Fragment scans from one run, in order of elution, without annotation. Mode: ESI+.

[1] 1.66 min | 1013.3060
509.142/26%|527.183/21%|671.167/38%|672.160/9%|689.196/61%|690.201/12%|833.184/48%|834.176/14%|851.204/89%|852.204/24%|893.208/8%|953.223/100%|954.270/36%|995.205/11%

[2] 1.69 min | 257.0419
140.043/13%|167.129/8%|184.068/9%|196.163/12%|197.141/15%|210.064/26%|211.053/18%|213.151/7%|215.102/9%|238.220/37%|239.102/100%|240.170/27%|247.816/39%|248.795/7%

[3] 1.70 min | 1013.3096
509.150/28%|527.179/19%|671.162/37%|672.284/9%|689.182/58%|690.173/13%|833.192/46%|834.173/14%|851.190/85%|852.203/26%|893.221/8%|953.198/100%|954.196/36%|995.239/10%

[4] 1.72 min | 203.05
69.967/10%|85.989/48%|112.957/13%|116.017/16%|128.990/36%|132.039/39%|142.989/50%|157.011/75%|158.955/9%|171.005/16%|175.099/29%|185.126/100%|186.127/7%|194.048/39%

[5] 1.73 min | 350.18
132.074/13%|230.067/20%|260.080/10%|289.932/18%|291.248/9%|293.207/10%|304.009/16%|305.119/36%|306.121/23%|314.075/11%|326.829/9%|331.103/52%|332.093/100%|341.307/46%

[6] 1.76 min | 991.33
689.408/19%|828.241/17%|829.016/21%|872.727/21%|891.546/14%|910.447/32%|911.271/17%|930.411/14%|945.979/19%|947.229/31%|969.083/19%|972.285/100%|973.307/93%|974.246/33%

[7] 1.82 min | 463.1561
146.996/20%|317.032/23%|349.189/17%|353.217/22%|354.182/29%|375.240/13%|403.171/26%|419.211/34%|431.144/13%|445.163/100%|446.116/59%|447.129/19%|454.456/57%|455.234/15%

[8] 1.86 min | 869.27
544.303/12%|688.137/23%|705.246/22%|706.161/41%|707.234/16%|807.375/13%|808.150/100%|809.253/43%|810.774/8%|824.165/14%|825.363/8%|841.598/6%|850.260/78%|851.309/40%

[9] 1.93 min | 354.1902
182.117/13%|191.139/19%|264.060/57%|273.054/100%|281.140/20%|283.126/21%|308.110/17%|310.142/13%|311.026/14%|324.236/11%|335.291/26%|336.114/53%|337.066/12%|345.261/43%

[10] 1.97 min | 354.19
173.990/12%|191.242/18%|224.869/14%|242.289/17%|254.311/16%|264.093/51%|273.070/77%|280.989/12%|282.093/11%|283.119/17%|308.118/15%|335.408/25%|336.124/41%|344.679/100%

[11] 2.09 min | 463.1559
147.074/19%|305.082/14%|317.153/20%|349.205/20%|353.209/26%|354.232/26%|375.215/15%|403.020/35%|419.236/38%|431.129/16%|445.191/100%|446.113/50%|447.192/13%|454.487/53%

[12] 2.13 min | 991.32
828.223/14%|829.272/13%|830.150/25%|901.291/15%|909.874/22%|911.365/20%|923.786/15%|931.362/27%|932.736/16%|945.616/14%|946.399/13%|972.236/92%|973.252/100%|974.190/16%

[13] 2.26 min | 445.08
229.092/28%|230.060/24%|244.102/22%|316.240/32%|354.269/57%|363.108/36%|384.097/20%|385.085/23%|426.198/100%|427.209/93%|428.466/24%|429.072/34%|435.419/98%|436.372/30%

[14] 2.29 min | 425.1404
262.133/12%|263.052/33%|296.087/13%|344.053/52%|365.061/32%|379.051/14%|380.202/12%|381.177/14%|389.141/18%|393.242/15%|406.195/57%|407.112/100%|408.128/13%|416.401/17%

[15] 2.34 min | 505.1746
283.150/16%|331.296/23%|332.241/28%|349.327/19%|375.262/30%|376.272/17%|393.292/23%|417.213/23%|445.197/23%|461.291/21%|469.326/18%|486.360/52%|487.204/100%|488.118/20%

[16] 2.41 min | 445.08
229.079/22%|244.110/19%|273.156/24%|283.012/18%|316.126/29%|353.294/19%|354.254/48%|362.336/19%|363.203/66%|384.106/21%|414.183/16%|426.216/100%|427.182/52%|435.393/75%

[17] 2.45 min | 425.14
263.032/39%|296.067/17%|344.031/80%|365.094/49%|366.748/16%|379.110/18%|381.187/22%|393.208/23%|403.203/17%|406.306/87%|407.146/100%|408.123/25%|415.198/29%|415.878/61%

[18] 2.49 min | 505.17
331.123/22%|332.302/17%|375.153/38%|385.203/19%|391.169/27%|414.951/35%|444.997/38%|460.336/22%|461.258/30%|473.112/17%|486.490/60%|487.227/100%|488.267/18%|495.947/38%

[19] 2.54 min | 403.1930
175.084/16%|270.177/13%|272.108/18%|288.179/15%|290.089/23%|344.030/25%|358.088/13%|360.073/14%|368.137/13%|381.730/17%|385.401/37%|386.214/100%|387.172/36%|394.824/86%

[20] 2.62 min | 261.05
83.876/13%|85.952/14%|128.965/100%|130.029/13%|131.967/5%|146.990/19%|147.950/53%|200.947/12%|214.959/7%|219.025/5%|226.142/7%|242.054/24%|243.078/70%|244.065/28%

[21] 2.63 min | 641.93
461.053/13%|479.230/19%|521.101/23%|525.274/14%|579.095/15%|581.099/22%|597.266/43%|605.301/19%|606.286/13%|609.352/15%|623.271/100%|624.299/66%|625.338/13%|632.121/35%

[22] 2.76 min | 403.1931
136.028/21%|258.138/12%|270.134/10%|272.094/11%|276.090/15%|288.241/10%|290.122/14%|344.005/31%|360.168/12%|368.208/12%|385.359/24%|386.191/100%|387.161/33%|394.888/49%

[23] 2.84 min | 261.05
83.952/16%|85.999/10%|129.016/100%|130.084/14%|146.944/19%|147.936/46%|197.097/5%|200.969/16%|215.047/10%|226.083/5%|242.061/26%|243.084/70%|244.080/25%

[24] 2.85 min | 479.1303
263.079/13%|299.048/17%|305.016/20%|317.095/29%|350.200/14%|359.139/18%|393.218/25%|418.246/14%|419.096/100%|435.196/48%|460.171/66%|461.139/78%|469.526/40%|470.393/22%

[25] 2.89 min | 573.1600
345.714/26%|408.980/16%|453.103/26%|462.105/12%|482.971/16%|512.391/16%|513.110/39%|528.286/21%|537.215/13%|554.342/90%|555.212/100%|556.210/28%|563.071/14%|563.989/25%

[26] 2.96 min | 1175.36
509.131/11%|527.143/6%|671.167/21%|689.264/22%|791.278/5%|833.199/29%|851.192/50%|953.188/6%|995.284/40%|1013.195/73%|1055.182/9%|1115.220/100%|1157.210/8%

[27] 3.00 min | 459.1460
177.054/19%|245.044/41%|248.014/15%|313.121/15%|331.135/18%|371.146/25%|385.156/17%|414.198/46%|415.208/33%|441.134/95%|442.145/100%|443.196/27%|450.539/75%|451.414/16%

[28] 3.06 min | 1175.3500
509.127/11%|527.205/6%|671.172/22%|689.169/23%|791.273/5%|833.190/28%|851.183/48%|953.238/7%|995.198/36%|1013.219/69%|1055.206/9%|1115.217/100%|1157.228/8%

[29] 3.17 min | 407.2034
213.027/9%|326.878/13%|347.992/17%|349.089/13%|350.244/19%|363.086/10%|364.086/13%|372.107/15%|377.853/12%|389.401/22%|390.112/100%|391.075/17%|398.653/55%|399.270/25%

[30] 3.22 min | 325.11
165.942/19%|212.029/16%|252.097/13%|265.118/18%|272.125/12%|279.079/80%|281.100/20%|287.053/17%|288.919/12%|293.074/12%|297.000/18%|307.019/100%|308.082/24%|315.902/24%

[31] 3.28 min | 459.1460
177.029/20%|245.065/39%|248.029/23%|331.208/16%|369.399/17%|371.201/22%|414.232/63%|415.192/30%|424.220/16%|441.155/98%|442.165/100%|443.149/34%|450.189/20%|450.852/63%

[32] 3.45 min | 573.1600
346.164/10%|411.057/12%|426.210/9%|444.258/12%|453.152/11%|459.157/9%|483.229/11%|513.010/19%|528.073/13%|529.181/14%|554.173/75%|555.192/100%|556.313/16%|563.468/24%

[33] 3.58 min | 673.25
347.117/25%|348.099/23%|349.105/6%|493.140/10%|509.166/43%|510.152/100%|511.125/34%|613.304/7%|628.331/6%|636.277/11%|637.404/6%|654.240/23%|655.218/22%|656.201/8%

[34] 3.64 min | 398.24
251.131/16%|269.160/12%|285.112/12%|308.317/11%|315.160/27%|352.104/27%|354.127/10%|380.203/100%|381.207/15%|382.168/26%|383.175/39%|386.114/11%|388.654/20%|389.330/30%

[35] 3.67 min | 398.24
251.142/14%|267.173/12%|269.152/14%|285.089/19%|315.230/42%|352.219/26%|354.247/15%|361.925/15%|379.999/100%|381.053/22%|382.122/38%|383.271/37%|388.994/49%|389.899/20%

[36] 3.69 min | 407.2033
213.063/8%|279.063/9%|348.032/17%|349.162/12%|350.286/18%|362.136/8%|363.116/9%|364.032/12%|372.082/15%|375.373/8%|377.857/12%|389.993/100%|391.112/14%|399.265/22%

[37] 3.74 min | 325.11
166.026/13%|212.067/14%|236.959/15%|252.096/11%|264.953/26%|272.070/17%|279.094/53%|281.108/19%|287.161/26%|294.859/14%|297.122/20%|307.007/100%|308.067/30%|316.383/23%

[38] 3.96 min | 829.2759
425.110/14%|506.105/21%|587.348/25%|667.343/21%|668.300/41%|682.347/13%|683.426/12%|696.601/13%|700.165/13%|749.112/35%|769.432/22%|785.325/36%|811.263/100%|812.273/58%

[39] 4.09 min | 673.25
347.048/21%|348.064/20%|509.078/36%|510.124/100%|511.093/15%|613.092/4%|636.337/8%|654.236/11%|655.288/9%

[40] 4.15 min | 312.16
231.114/32%|238.079/30%|251.959/27%|265.992/44%|266.991/27%|268.046/20%|269.121/14%|273.098/17%|281.977/47%|284.114/21%|290.953/16%|293.957/100%|295.121/41%|303.001/44%

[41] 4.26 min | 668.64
344.160/15%|425.277/22%|426.229/15%|497.871/15%|506.276/41%|507.160/27%|579.173/16%|587.305/32%|588.202/17%|609.174/17%|635.327/100%|649.293/25%|650.258/27%|651.237/39%

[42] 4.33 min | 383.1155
252.004/100%|269.114/12%|270.021/16%|272.323/87%|326.148/11%|338.174/21%|340.171/27%|353.819/12%|356.129/12%|365.440/35%|366.179/54%|367.220/16%|374.655/63%|375.413/17%

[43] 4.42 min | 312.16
221.840/45%|230.808/48%|240.009/28%|251.931/65%|254.071/29%|266.107/67%|267.129/75%|269.067/32%|281.886/76%|283.823/43%|294.182/100%|295.042/37%|302.975/95%|303.773/65%

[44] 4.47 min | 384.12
252.148/100%|253.070/16%|270.095/26%|287.880/22%|324.100/14%|326.191/21%|338.125/21%|339.983/27%|348.169/15%|365.399/35%|366.136/88%|367.106/22%|368.697/15%|374.759/84%

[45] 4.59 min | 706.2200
525.235/14%|543.029/14%|544.190/13%|547.334/15%|575.328/10%|599.118/10%|645.543/11%|646.267/11%|661.224/33%|669.352/16%|687.240/100%|688.200/65%|689.202/17%|696.994/11%

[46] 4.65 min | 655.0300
492.314/11%|509.131/11%|510.252/17%|564.545/10%|593.471/9%|594.280/12%|595.240/19%|596.279/15%|609.560/9%|610.327/17%|622.375/11%|636.290/100%|637.207/52%|644.900/22%

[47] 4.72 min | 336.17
204.140/13%|245.992/10%|262.156/11%|264.113/9%|276.026/16%|277.172/25%|290.068/28%|291.176/10%|292.069/11%|293.208/9%|304.216/14%|318.020/100%|319.050/25%|327.266/54%

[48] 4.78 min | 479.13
263.118/15%|304.992/21%|316.995/39%|349.118/13%|350.140/17%|359.000/24%|393.259/26%|418.242/16%|419.095/100%|435.212/38%|460.181/86%|461.156/77%|469.514/67%|470.245/20%

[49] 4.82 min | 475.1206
245.137/18%|262.081/20%|317.078/26%|343.096/20%|357.108/30%|376.216/14%|395.055/16%|431.227/15%|439.104/14%|456.184/100%|457.144/89%|458.181/18%|465.447/45%|466.446/17%

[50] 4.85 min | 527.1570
347.190/100%|348.127/12%|365.176/95%|366.096/12%|467.150/54%|468.126/10%|509.118/20%|510.132/5%

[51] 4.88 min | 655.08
475.086/26%|493.153/24%|535.104/20%|594.425/18%|595.271/43%|609.166/18%|610.211/22%|611.273/25%|623.241/19%|632.938/23%|636.339/70%|637.263/100%|638.238/42%|646.268/26%

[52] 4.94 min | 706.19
543.187/17%|544.188/22%|585.900/23%|591.317/18%|599.276/14%|600.272/15%|619.056/19%|645.443/31%|661.229/27%|675.510/23%|678.314/14%|687.202/100%|688.203/83%|696.333/28%

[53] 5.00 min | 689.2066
347.145/22%|348.152/4%|365.176/21%|509.198/71%|510.207/18%|527.247/100%|528.180/21%|629.215/65%|630.152/21%|671.164/10%|672.153/4%

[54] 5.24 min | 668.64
425.054/8%|506.093/18%|507.101/11%|551.326/5%|587.245/16%|609.022/7%|623.153/6%|635.335/100%|636.498/16%|637.729/5%|649.334/16%|650.207/19%|651.119/7%|658.535/7%

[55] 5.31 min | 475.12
245.023/18%|262.163/20%|317.065/32%|343.085/27%|357.111/37%|363.011/15%|376.327/13%|415.096/13%|439.203/20%|456.189/100%|457.167/92%|458.179/22%|465.149/24%|465.943/45%

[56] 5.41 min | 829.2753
506.050/18%|587.105/26%|613.361/16%|667.259/16%|668.127/34%|668.879/21%|749.085/60%|785.323/28%|792.870/14%|797.253/13%|799.195/15%|811.254/100%|812.312/43%|813.413/14%

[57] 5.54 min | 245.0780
83.901/7%|113.994/7%|128.962/44%|147.060/17%|156.932/16%|175.075/20%|185.224/5%|186.073/12%|187.030/11%|200.109/8%|217.069/5%|218.029/9%|228.138/59%|229.119/100%

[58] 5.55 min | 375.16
129.035/44%|228.048/20%|246.191/18%|285.003/36%|314.351/21%|315.125/27%|331.155/40%|339.173/21%|356.362/40%|357.155/100%|358.165/36%|359.246/24%|365.359/31%|366.223/36%

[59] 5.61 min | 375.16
129.063/28%|228.227/20%|246.118/25%|285.345/23%|314.127/19%|314.994/28%|318.034/34%|331.122/42%|344.828/19%|356.313/34%|357.115/100%|358.178/37%|359.233/23%|365.924/49%

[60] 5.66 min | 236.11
162.108/23%|163.091/32%|173.177/12%|173.993/12%|189.984/52%|191.041/12%|192.003/18%|201.073/13%|205.911/20%|208.143/66%|215.821/12%|218.166/100%|221.234/13%|226.913/70%

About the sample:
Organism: Aspergillus flavus + Ralstonia solanacearum
Mass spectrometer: LTQ FT
Extract: acetonitrile:water
Treatment: co-culture side-by-side
Strain: GMI1000
Data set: Peanut Pathogen Interactions
Accession: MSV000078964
